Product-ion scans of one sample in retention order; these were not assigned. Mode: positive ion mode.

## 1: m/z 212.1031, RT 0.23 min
m/z, intensidade (%)
96.0683, 15
109.0762, 100
126.1027, 10
153.0661, 19
166.0978, 6
168.1134, 17
170.0926, 19
194.0927, 8
212.1033, 95

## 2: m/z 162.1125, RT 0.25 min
m/z, intensidade (%)
60.0812, 23
85.0285, 8
102.0914, 8
103.0389, 34
162.1125, 100

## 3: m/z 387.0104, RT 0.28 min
m/z, intensidade (%)
126.0220, 8
134.9845, 82
174.0385, 6
175.0019, 84
181.9795, 23
199.9904, 29
250.9719, 100
288.9829, 30
306.9938, 57
387.0106, 68

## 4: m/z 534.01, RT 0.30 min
m/z, intensidade (%)
109.0285, 9
185.9599, 13
196.9839, 10
263.9791, 23
272.9529, 17
283.0191, 13
305.9898, 25
387.0131, 10
408.0213, 22
408.9916, 100

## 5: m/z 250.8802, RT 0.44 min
m/z, intensidade (%)
84.0810, 4
97.0286, 4
136.0619, 100
137.0660, 4
154.9420, 5
170.9140, 9
172.9526, 30
188.9251, 25
190.9631, 13
250.8808, 38

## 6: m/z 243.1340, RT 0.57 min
m/z, intensidade (%)
83.0605, 12
84.0446, 70
86.0966, 100
98.9844, 6
129.0661, 14
132.1021, 60
197.1290, 52
243.1342, 5

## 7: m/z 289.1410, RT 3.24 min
m/z, intensidade (%)
90.9770, 6
132.0772, 11
155.9918, 6
289.1409, 100

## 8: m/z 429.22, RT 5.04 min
m/z, intensidade (%)
51.0330, 2
86.0968, 6
114.0384, 3
133.0656, 2
185.8106, 3
223.8808, 3
263.7771, 3
392.1455, 3
429.2260, 100

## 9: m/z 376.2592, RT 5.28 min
m/z, intensidade (%)
57.0704, 11
126.0547, 1
209.1284, 8
218.1287, 1
275.1761, 3
292.2018, 8
293.1846, 8
302.1861, 18
358.2499, 2
376.2599, 100

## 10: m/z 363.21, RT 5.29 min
m/z, intensidade (%)
65.9529, 2
84.9600, 4
123.0581, 3
239.1258, 23
275.1611, 5
289.0431, 3
363.2145, 100

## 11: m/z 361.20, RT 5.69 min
m/z, intensidade (%)
60.9082, 2
89.0130, 3
95.8922, 3
237.1095, 34
239.0806, 3
275.1613, 18
361.1992, 100

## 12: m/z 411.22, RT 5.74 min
m/z, intensidade (%)
50.0132, 5
56.8919, 5
107.9272, 6
212.2639, 7
238.2552, 6
354.1615, 8
360.8669, 7
411.2145, 100

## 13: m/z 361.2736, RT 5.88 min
m/z, intensidade (%)
67.0547, 100
79.0545, 77
81.0701, 91
91.0543, 95
93.0700, 86
95.0856, 78
105.0701, 62
119.0856, 67
129.0549, 43
133.1016, 50

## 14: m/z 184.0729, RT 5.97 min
m/z, intensidade (%)
60.0813, 13
86.0966, 63
118.9675, 4
124.9999, 43
184.0735, 100

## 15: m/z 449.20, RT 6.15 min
m/z, intensidade (%)
154.9418, 37
172.9527, 66
184.0737, 6
190.9625, 23
210.9681, 32
228.9789, 45
298.8917, 5
322.6519, 5
424.0140, 5
449.1972, 100

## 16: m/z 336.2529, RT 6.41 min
m/z, intensidade (%)
81.0701, 13
95.0854, 12
109.1014, 13
135.1171, 10
276.2316, 12
277.2159, 30
294.2427, 100
318.2430, 11
331.2186, 10
336.2537, 73

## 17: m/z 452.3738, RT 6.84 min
m/z, intensidade (%)
60.0813, 13
69.0704, 6
83.0858, 5
85.0286, 100
86.0967, 4
97.1011, 4
184.0738, 10
452.3735, 53

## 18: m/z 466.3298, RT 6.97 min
m/z, intensidade (%)
84.0808, 5
86.0966, 8
155.0112, 5
184.0739, 12
294.3158, 100
295.3184, 6
312.3267, 44
313.3281, 4
448.3205, 15
466.3288, 20

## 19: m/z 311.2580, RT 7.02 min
m/z, intensidade (%)
55.0548, 23
67.0547, 24
69.0703, 35
81.0702, 25
83.0858, 38
95.0856, 31
97.1013, 23
121.1015, 23
135.1169, 14
311.2581, 100

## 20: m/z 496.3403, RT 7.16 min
m/z, intensidade (%)
86.0965, 21
104.1070, 78
184.0736, 100
496.3404, 15

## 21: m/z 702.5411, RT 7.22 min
m/z, intensidade (%)
70.0655, 10
72.0810, 7
86.0965, 24
89.0598, 100
133.0860, 71
177.1128, 9
184.0736, 66
282.8543, 7
503.3098, 8
694.7773, 7

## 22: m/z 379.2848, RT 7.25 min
m/z, intensidade (%)
81.0701, 42
95.0857, 36
119.0858, 64
121.1013, 59
133.1015, 45
147.1171, 38
203.1792, 56
269.2260, 66
287.2375, 100
379.2842, 63

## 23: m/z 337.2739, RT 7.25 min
m/z, intensidade (%)
55.0548, 18
57.0340, 21
67.0546, 51
69.0703, 34
81.0701, 64
83.0857, 27
95.0856, 68
97.1013, 18
109.1014, 37
337.2740, 100

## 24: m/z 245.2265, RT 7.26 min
m/z, intensidade (%)
81.0702, 18
95.0857, 21
119.0857, 16
121.1013, 20
133.1014, 24
147.1172, 18
161.1328, 30
163.1484, 17
175.1484, 21
245.2267, 100

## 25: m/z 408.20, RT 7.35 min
m/z, intensidade (%)
112.9999, 23
169.0262, 49
333.1515, 17
334.1654, 16
335.1673, 100
336.1686, 5
353.1781, 5

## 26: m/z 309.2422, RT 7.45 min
m/z, intensidade (%)
71.0859, 68
81.0701, 62
93.0700, 57
99.0804, 56
107.0858, 46
121.1013, 41
135.1171, 40
151.1117, 51
179.1431, 72
277.2161, 100

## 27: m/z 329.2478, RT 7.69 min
m/z, intensidade (%)
81.0700, 13
93.0701, 16
95.0858, 16
119.0855, 8
121.1011, 16
133.1012, 8
145.1015, 13
147.1173, 15
215.1803, 9
329.2479, 100

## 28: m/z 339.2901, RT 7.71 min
m/z, intensidade (%)
57.0703, 22
67.0546, 24
69.0702, 61
81.0702, 42
83.0858, 39
95.0856, 43
97.1012, 43
109.1012, 25
135.1169, 25
339.2902, 100

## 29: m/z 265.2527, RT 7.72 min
m/z, intensidade (%)
67.0546, 31
69.0703, 52
81.0702, 43
83.0857, 48
95.0856, 54
97.1013, 31
109.1013, 28
121.1013, 43
135.1170, 37
265.2528, 100

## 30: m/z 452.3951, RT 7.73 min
m/z, intensidade (%)
89.0599, 100
133.0858, 60
177.1129, 6
239.1494, 71
296.1695, 5

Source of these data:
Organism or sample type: Mus musculus
MS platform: Q Exactive
Preparation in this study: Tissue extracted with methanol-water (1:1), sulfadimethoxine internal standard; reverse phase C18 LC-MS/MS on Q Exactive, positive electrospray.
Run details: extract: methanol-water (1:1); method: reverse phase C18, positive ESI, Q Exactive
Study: ABX 3D Mouse Plates 1-16
